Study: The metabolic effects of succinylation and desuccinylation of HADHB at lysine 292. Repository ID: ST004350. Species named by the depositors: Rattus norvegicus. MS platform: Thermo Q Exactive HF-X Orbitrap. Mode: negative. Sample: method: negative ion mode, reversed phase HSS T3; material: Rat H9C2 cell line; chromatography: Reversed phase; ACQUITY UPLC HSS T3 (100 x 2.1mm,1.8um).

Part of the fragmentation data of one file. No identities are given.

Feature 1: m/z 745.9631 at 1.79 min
strong (>30%): 78.958 332.804 349.803 134.046 164.071 92.927 230.853
medium (5-30%): 96.968 347.899 301.033

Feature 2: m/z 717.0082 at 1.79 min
strong (>30%): 164.071 78.958 134.046 301.027 94.924
medium (5-30%): 92.927 551.925 449.977 222.028 96.968

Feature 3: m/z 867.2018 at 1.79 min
strong (>30%): 164.071 78.958 301.022
medium (5-30%): 92.927 94.924 407.800 226.810

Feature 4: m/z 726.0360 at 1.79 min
strong (>30%): 164.071 78.958 147.045
medium (5-30%): 92.927 301.011 324.799 96.969 96.959 94.924 180.907

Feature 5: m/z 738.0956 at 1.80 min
strong (>30%): 164.071 78.958 222.028
medium (5-30%): 301.022 92.927 147.045 141.016 94.924 59.013 134.046

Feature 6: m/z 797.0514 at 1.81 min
strong (>30%): 78.958 164.071 94.924 301.022 92.927
medium (5-30%): 96.968 328.059 134.046 559.618 222.032

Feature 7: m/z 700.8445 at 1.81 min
strong (>30%): 324.799 78.958 451.756 134.046 292.812 309.811 92.927 349.802 164.071 96.968

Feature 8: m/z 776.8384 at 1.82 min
strong (>30%): 78.958 164.071
medium (5-30%): 92.927 134.047 301.033 96.968 300.999 94.924 408.013 324.805

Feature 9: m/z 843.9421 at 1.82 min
strong (>30%): 164.071 78.958 301.016 309.811 134.046
medium (5-30%): 324.799 292.812 94.924 96.959 246.075

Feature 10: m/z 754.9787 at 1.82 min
strong (>30%): 78.958 164.071 158.925 92.927
medium (5-30%): 134.046 408.013 96.968 94.924 301.033 324.799

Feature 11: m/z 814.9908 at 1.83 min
strong (>30%): 78.958 92.927 164.071 301.027
medium (5-30%): 262.908 280.857 94.924 529.942 302.028 128.035

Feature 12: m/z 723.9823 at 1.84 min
strong (>30%): 324.799 292.811 309.811 78.958 558.898
medium (5-30%): 310.820 92.927 301.005 164.071 94.924

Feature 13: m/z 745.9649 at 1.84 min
strong (>30%): 78.958 134.046 92.927 332.805 94.923
medium (5-30%): 230.857 301.005 349.802 96.968 164.071

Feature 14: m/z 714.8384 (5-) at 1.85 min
strong (>30%): 660.842 678.855 301.016 558.894 549.898 588.718 384.817 487.944 412.770 386.941

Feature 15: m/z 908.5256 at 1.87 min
strong (>30%): 78.958 301.016 92.927 164.071 711.609 96.968 155.119

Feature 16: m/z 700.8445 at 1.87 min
strong (>30%): 78.958 324.797 309.811 451.755 92.927 134.046 96.968 349.802 332.805 434.748

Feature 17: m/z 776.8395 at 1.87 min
strong (>30%): 78.958 301.011
medium (5-30%): 92.927 134.046 96.969 309.811 94.924 164.071 128.035 158.925

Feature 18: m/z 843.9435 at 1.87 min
strong (>30%): 78.958 301.033 309.811 164.071 92.927 94.923 411.763
medium (5-30%): 79.013 537.835 324.799

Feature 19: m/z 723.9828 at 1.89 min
strong (>30%): 324.798 78.958 309.810 292.811 558.897
medium (5-30%): 92.927 310.820 301.016 134.046 96.968

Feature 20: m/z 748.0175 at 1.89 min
strong (>30%): 78.958
medium (5-30%): 92.927 301.033 240.927 96.968 134.046 164.069 198.916 94.924 262.908

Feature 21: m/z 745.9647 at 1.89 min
strong (>30%): 78.958 332.805
medium (5-30%): 92.927 134.046 230.853 301.033 94.924 300.994 349.809 300.820

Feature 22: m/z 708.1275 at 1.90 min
strong (>30%): 78.958
medium (5-30%): 96.968 92.927 134.046 301.033 94.924 300.999 96.959 346.054 282.971

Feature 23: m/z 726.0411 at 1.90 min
strong (>30%): 78.958 96.968
medium (5-30%): 92.927 301.005 94.924 134.046 164.069 341.829 280.862 183.236

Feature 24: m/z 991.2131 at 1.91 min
strong (>30%): 78.958 301.027
medium (5-30%): 371.049 158.923 134.046 660.586 92.927 298.072 399.718

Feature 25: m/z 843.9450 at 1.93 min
strong (>30%): 78.958 300.999 134.046 164.069 96.968
medium (5-30%): 345.226 778.250 68.998 224.005 815.724

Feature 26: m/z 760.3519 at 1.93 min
strong (>30%): 78.958 301.027 92.927 94.923 134.046
medium (5-30%): 164.071 96.968 402.799 102.032 58.021

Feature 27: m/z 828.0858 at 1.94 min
strong (>30%): 78.958
medium (5-30%): 301.005 134.046 301.039 309.986 221.989 94.924 588.013 337.668

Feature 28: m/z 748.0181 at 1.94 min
strong (>30%): 78.958 301.011
medium (5-30%): 92.927 96.968 280.857 158.923 94.924 198.916 240.927 262.908

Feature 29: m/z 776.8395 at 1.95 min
strong (>30%): 78.958 301.005 309.816 324.799
medium (5-30%): 134.047 92.927 96.968 482.380 632.788 329.801

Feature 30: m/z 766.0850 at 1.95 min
strong (>30%): 78.958 134.046
medium (5-30%): 94.923 92.927 96.968 300.999 218.103 158.925 164.069 453.254

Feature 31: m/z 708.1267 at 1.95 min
strong (>30%): 78.958
medium (5-30%): 96.968 134.046 339.076 312.948 357.086 208.037 210.999 459.037 708.117

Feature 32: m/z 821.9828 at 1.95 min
strong (>30%): 78.958 301.005 92.927 134.046
medium (5-30%): 164.071 96.968 88.039 324.799 777.784 95.089

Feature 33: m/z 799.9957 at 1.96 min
strong (>30%): 78.958 301.027 92.927
medium (5-30%): 88.039 332.798 96.969 512.358 94.924 551.354 102.119

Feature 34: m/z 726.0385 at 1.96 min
strong (>30%): 78.958
medium (5-30%): 301.027 96.968 88.039 158.925 134.046 240.082 529.942 299.787 92.927

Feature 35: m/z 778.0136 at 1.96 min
strong (>30%): 78.958 324.799 292.812 301.027 88.039 309.811
medium (5-30%): 92.927 96.969 96.959 134.046

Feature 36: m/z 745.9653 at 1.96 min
strong (>30%): 78.958 134.046
medium (5-30%): 301.022 92.927 96.968 88.039 158.925 332.805 94.924 230.853

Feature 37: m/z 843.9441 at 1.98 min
strong (>30%): 78.958
medium (5-30%): 134.046 301.027 92.927 782.486 309.816 94.923 300.994 218.103 411.763

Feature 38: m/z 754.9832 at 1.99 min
strong (>30%): 78.958
medium (5-30%): 324.799 134.046 158.925 301.033 292.812 309.816 408.013 94.924 218.103

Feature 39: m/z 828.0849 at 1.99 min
strong (>30%): 78.958
medium (5-30%): 134.046 339.077 96.968 301.022 92.927 96.959 210.999 708.137 357.085

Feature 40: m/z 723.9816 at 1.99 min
strong (>30%): 324.798 78.958 292.810 309.816 558.894 301.022
medium (5-30%): 310.820 134.046 96.968 88.039

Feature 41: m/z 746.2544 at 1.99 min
strong (>30%): 78.958 134.046
medium (5-30%): 429.990 301.033 88.039 300.994 332.798 92.927 218.103 230.857

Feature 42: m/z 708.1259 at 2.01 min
strong (>30%): 78.958
medium (5-30%): 339.078 134.046 96.968 357.085 312.948 208.037 708.119 210.999 346.054

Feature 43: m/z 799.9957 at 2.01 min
strong (>30%): 78.958 301.016 96.968 218.103 88.039 92.927
medium (5-30%): 96.959 134.046 349.802 337.901

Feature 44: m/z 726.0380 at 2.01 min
strong (>30%): 78.958
medium (5-30%): 88.039 218.103 96.968 301.005 301.039 280.857 92.927 506.924 94.924

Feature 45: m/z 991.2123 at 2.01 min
strong (>30%): 78.958
medium (5-30%): 96.968 158.925 301.005 339.077 371.049 134.046 408.013 191.013 88.039

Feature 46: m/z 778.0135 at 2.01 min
strong (>30%): 78.958 324.799 292.813 301.016 309.811 558.894 88.039 96.968 310.820 92.927

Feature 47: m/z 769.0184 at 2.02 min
strong (>30%): 78.958 134.046 421.950
medium (5-30%): 88.039 324.799 96.969 301.027 430.000 210.999 92.927

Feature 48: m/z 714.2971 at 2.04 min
strong (>30%): 78.958 88.039 96.968 218.103 92.927 128.033
medium (5-30%): 208.111 141.016 301.027 309.816

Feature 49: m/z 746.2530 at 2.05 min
strong (>30%): 78.958 134.046 301.011
medium (5-30%): 96.968 88.039 158.925 92.927 430.000 130.062 218.100

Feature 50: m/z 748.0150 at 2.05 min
strong (>30%): 78.958 301.016 88.039
medium (5-30%): 529.942 96.969 280.857 134.046 218.103 92.927 401.993

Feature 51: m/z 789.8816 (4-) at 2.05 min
strong (>30%): 346.054 581.897 429.988 301.027 448.006 332.805 730.099 402.816 421.950 522.773

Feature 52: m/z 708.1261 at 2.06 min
strong (>30%): 78.958
medium (5-30%): 339.078 96.968 134.046 312.947 357.090 208.036 708.117 309.986 459.037

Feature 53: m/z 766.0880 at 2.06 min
strong (>30%): 78.958 301.027
medium (5-30%): 96.968 134.046 92.927 158.925 88.039 218.103 406.715

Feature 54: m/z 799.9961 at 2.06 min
strong (>30%): 78.958 301.016
medium (5-30%): 92.927 96.968 134.046 412.941 169.996 96.959

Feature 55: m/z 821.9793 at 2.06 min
strong (>30%): 78.958 301.016 92.927
medium (5-30%): 88.039 134.047 373.284 96.969 819.287 203.123 218.103

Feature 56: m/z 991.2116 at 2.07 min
strong (>30%): 78.958 96.968
medium (5-30%): 301.033 339.077 158.925 96.959 92.927 134.047 440.785 397.429

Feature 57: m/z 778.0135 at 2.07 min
strong (>30%): 78.958 301.027 324.799
medium (5-30%): 292.812 158.925 96.968 92.927 558.894 310.820 134.046

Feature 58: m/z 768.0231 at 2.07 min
strong (>30%): 78.958 324.799 292.812 134.046 301.016
medium (5-30%): 309.816 96.968 558.894 210.999 310.820

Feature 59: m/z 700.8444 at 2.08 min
strong (>30%): 78.957 451.755 301.016 134.046 96.968 92.927 94.924
medium (5-30%): 230.094 96.959 141.017

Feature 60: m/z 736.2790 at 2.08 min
strong (>30%): 78.957 96.968 300.999
medium (5-30%): 92.927 96.959 134.047 298.869 442.000 291.686 372.727

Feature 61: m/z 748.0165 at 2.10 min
strong (>30%): 78.958 301.016
medium (5-30%): 92.927 96.968 134.046 94.923 196.893 347.051

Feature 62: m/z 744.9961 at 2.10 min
strong (>30%): 78.958 324.800 292.812
medium (5-30%): 96.968 134.046 92.927 301.033 300.999 535.872 94.924

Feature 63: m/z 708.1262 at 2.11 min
strong (>30%): 78.958
medium (5-30%): 96.968 339.078 134.046 708.117 357.085 208.037 346.054 312.949 198.916

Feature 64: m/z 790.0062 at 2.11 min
strong (>30%): 78.958 301.011
medium (5-30%): 134.046 332.798 96.968 92.927 158.923 429.990 230.857 393.135

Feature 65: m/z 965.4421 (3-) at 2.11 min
strong (>30%): 301.011 371.202 1393.922 839.909 215.709 642.485 272.649

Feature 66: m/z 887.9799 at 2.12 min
strong (>30%): 78.958 134.046 301.039 92.927 94.923 96.968 96.959
medium (5-30%): 87.007 130.861 67.087

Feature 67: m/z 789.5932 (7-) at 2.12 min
strong (>30%): 581.891 429.992
medium (5-30%): 580.884 402.816 1051.400 426.017 527.970 673.851 564.885 522.773

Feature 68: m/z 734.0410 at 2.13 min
strong (>30%): 78.958 529.942 96.968 301.005 280.862 92.927
medium (5-30%): 94.924 134.046 627.085 128.033

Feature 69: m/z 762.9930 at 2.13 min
strong (>30%): 324.798 78.958 292.810 309.816 301.016 558.894
medium (5-30%): 96.968 92.927 310.820 225.064

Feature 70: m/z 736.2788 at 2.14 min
strong (>30%): 78.958 301.022 128.033 320.124 620.263 230.094 92.927 208.108 134.046 96.968

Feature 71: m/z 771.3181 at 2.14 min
strong (>30%): 78.957 128.035 301.027 96.968 92.927
medium (5-30%): 94.924 127.051 134.047 355.144 392.951

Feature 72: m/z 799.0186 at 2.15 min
strong (>30%): 78.958 301.005 96.968
medium (5-30%): 230.098 134.046 96.959 92.927 103.853 348.772 94.924

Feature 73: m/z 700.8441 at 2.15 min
strong (>30%): 78.958 451.755 92.927 96.968 230.094 134.046
medium (5-30%): 94.924 434.748 301.033 349.802

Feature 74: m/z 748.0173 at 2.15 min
strong (>30%): 78.958 301.022 96.968
medium (5-30%): 92.927 230.094 134.047 225.064 208.114 94.924 274.969

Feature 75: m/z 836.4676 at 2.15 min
strong (>30%): 78.958 301.011 114.055 373.191
medium (5-30%): 96.959 212.142 115.981 302.349 355.885

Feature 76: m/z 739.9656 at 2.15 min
strong (>30%): 529.948 324.799 78.958 280.861 301.011 309.816 292.812 96.969 92.927
medium (5-30%): 230.094

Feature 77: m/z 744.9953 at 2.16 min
strong (>30%): 324.798 78.958 292.811 309.810 535.872 96.968 230.098
medium (5-30%): 301.005 92.927 310.820

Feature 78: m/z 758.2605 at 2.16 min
strong (>30%): 78.958 96.968 301.011
medium (5-30%): 92.927 128.033 96.959 208.111 386.085 660.932 641.856

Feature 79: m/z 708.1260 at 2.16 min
strong (>30%): 78.958
medium (5-30%): 96.968 339.077 134.046 301.011 230.094 312.949 357.092 210.999 92.927

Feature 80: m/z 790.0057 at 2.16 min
strong (>30%): 78.958 301.016 134.046 96.968
medium (5-30%): 230.094 332.805 372.033 230.853 544.620 316.805

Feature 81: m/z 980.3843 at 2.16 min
strong (>30%): 306.144 78.958 301.005 116.070 237.119 230.094 92.927 358.145 260.942 158.923

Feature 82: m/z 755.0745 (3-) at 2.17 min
strong (>30%): 545.937 408.011 558.895 158.925
medium (5-30%): 208.114 372.033 429.990 272.958 535.872 301.039

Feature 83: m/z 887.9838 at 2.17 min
strong (>30%): 78.958 301.016 309.811 96.968 292.812 230.098 92.927 324.799
medium (5-30%): 659.439 349.809

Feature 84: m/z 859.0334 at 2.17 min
strong (>30%): 78.958 301.022 96.968 230.094
medium (5-30%): 96.959 237.088 394.889 188.777 316.334 107.933

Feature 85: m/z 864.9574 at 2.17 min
strong (>30%): 78.958 230.098 96.968 301.033 92.927 300.999 115.002 309.816
medium (5-30%): 741.888 84.865

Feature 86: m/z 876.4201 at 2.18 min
strong (>30%): 128.035 301.011 78.958 96.968 94.924 88.039 92.927 871.173 64.089 245.157

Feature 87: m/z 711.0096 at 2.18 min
strong (>30%): 78.958 506.912 280.862 301.022
medium (5-30%): 96.968 225.064 92.927 96.959 94.923 230.098

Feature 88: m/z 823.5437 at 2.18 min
strong (>30%): 78.958 301.022 88.039 230.094 208.114 96.968
medium (5-30%): 135.096 316.969 94.924

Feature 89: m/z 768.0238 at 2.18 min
strong (>30%): 324.799 292.812 309.811 558.895 78.958
medium (5-30%): 310.820 230.095 134.046 96.968 208.114

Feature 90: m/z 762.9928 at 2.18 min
strong (>30%): 324.799 292.811 309.810 78.958 558.894
medium (5-30%): 301.027 96.968 310.820 92.927 230.094

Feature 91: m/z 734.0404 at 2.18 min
strong (>30%): 78.958 529.946 280.863 92.927 301.027
medium (5-30%): 96.968 134.046 208.114 203.082 302.835

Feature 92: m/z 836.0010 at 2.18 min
strong (>30%): 78.958 230.094 300.999 92.927 96.969 94.924 208.114
medium (5-30%): 280.862 465.707 293.302

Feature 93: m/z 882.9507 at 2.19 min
strong (>30%): 78.958 301.022 92.927
medium (5-30%): 230.094 96.969 94.924 70.003

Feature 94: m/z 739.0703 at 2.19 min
strong (>30%): 529.945 280.862 78.958
medium (5-30%): 301.016 208.114 324.799 292.812 394.889 96.968 336.883

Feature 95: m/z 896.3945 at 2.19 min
strong (>30%): 230.094 208.114 225.064 78.958 203.082
medium (5-30%): 301.022 96.968 92.927 439.220 94.924

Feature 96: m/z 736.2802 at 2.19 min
strong (>30%): 78.958 96.968 301.005 260.893
medium (5-30%): 94.924 92.927 300.843 208.111 301.039 230.098

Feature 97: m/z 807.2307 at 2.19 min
strong (>30%): 78.958 230.093 372.034 367.000
medium (5-30%): 225.064 208.114 96.968 300.999 203.082 92.927

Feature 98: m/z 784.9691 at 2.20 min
strong (>30%): 372.033 78.958 230.094 225.065 367.000 96.968 301.022
medium (5-30%): 208.114 332.044 94.924

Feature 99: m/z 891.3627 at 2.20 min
strong (>30%): 230.094 208.114 225.063 203.082 78.958 301.022 96.968
medium (5-30%): 92.927 384.826 647.355

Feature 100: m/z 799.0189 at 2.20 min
strong (>30%): 78.958 208.114
medium (5-30%): 92.927 301.027 96.968 94.924 230.094 256.873 300.820 134.046

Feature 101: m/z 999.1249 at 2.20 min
strong (>30%): 230.094 78.958 332.805 581.892 301.005 208.114 134.046 96.968 92.927 230.853

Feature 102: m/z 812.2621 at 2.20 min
strong (>30%): 372.032 230.094 78.958 208.114
medium (5-30%): 96.968 92.927 301.005 301.039 372.797 135.096

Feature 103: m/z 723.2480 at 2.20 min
strong (>30%): 208.113 230.093 266.072 78.958 203.082 225.063
medium (5-30%): 261.042 96.968 301.005 92.927

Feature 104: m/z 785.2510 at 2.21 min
strong (>30%): 372.033 230.094 78.958 225.064 367.006 301.022
medium (5-30%): 208.114 96.968 332.044 92.927

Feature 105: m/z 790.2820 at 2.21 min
strong (>30%): 372.034 230.094 78.958 332.804
medium (5-30%): 332.044 301.022 134.046 96.968 349.802 208.114

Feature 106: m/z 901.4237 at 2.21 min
strong (>30%): 230.094 208.114 78.958
medium (5-30%): 301.022 92.927 120.074 203.082 135.096 461.199 134.046

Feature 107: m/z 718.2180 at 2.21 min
strong (>30%): 203.082 78.958 225.062 208.113 230.093 261.042 96.968 301.022
medium (5-30%): 266.071 282.038

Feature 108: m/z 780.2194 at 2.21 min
strong (>30%): 78.958 225.063 367.007 230.094 372.033 92.927 301.016
medium (5-30%): 96.969 208.114 203.082

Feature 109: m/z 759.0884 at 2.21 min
strong (>30%): 78.958 96.968 429.990 208.114
medium (5-30%): 134.046 301.033 230.094 92.927 158.925 260.893

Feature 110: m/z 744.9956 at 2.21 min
strong (>30%): 324.798 292.812 309.811 535.873 78.958
medium (5-30%): 208.114 310.820 230.094 96.968 128.035

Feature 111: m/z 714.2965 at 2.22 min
strong (>30%): 78.958 128.035 208.111 96.968 301.022
medium (5-30%): 505.933 203.082 225.064 280.862 230.094

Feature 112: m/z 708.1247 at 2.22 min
strong (>30%): 78.958
medium (5-30%): 96.968 301.016 230.098 134.046 339.077 92.927 208.114 210.999 312.949

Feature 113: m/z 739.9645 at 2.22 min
strong (>30%): 529.942 324.799 280.862 309.810 78.958 292.813 208.114 535.872 230.094
medium (5-30%): 266.071

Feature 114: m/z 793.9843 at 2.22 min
strong (>30%): 78.958 301.005 96.968
medium (5-30%): 92.927 344.827 208.114 94.923 96.958 339.655 203.079

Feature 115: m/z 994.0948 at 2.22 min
strong (>30%): 78.958 208.111 230.094 581.892 332.805 96.968 301.033 94.924
medium (5-30%): 349.802 127.050

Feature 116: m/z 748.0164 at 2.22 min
strong (>30%): 230.094 78.958 208.114 225.064 96.968
medium (5-30%): 203.082 301.022 94.923 135.096 96.959

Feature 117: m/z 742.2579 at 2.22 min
strong (>30%): 78.958 225.063 208.113 203.082 230.093 301.022 96.969
medium (5-30%): 158.925 134.046 128.033

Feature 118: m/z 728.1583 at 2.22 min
strong (>30%): 208.114 78.958 230.094 266.072
medium (5-30%): 301.016 96.968 92.927 288.056 203.082 158.925
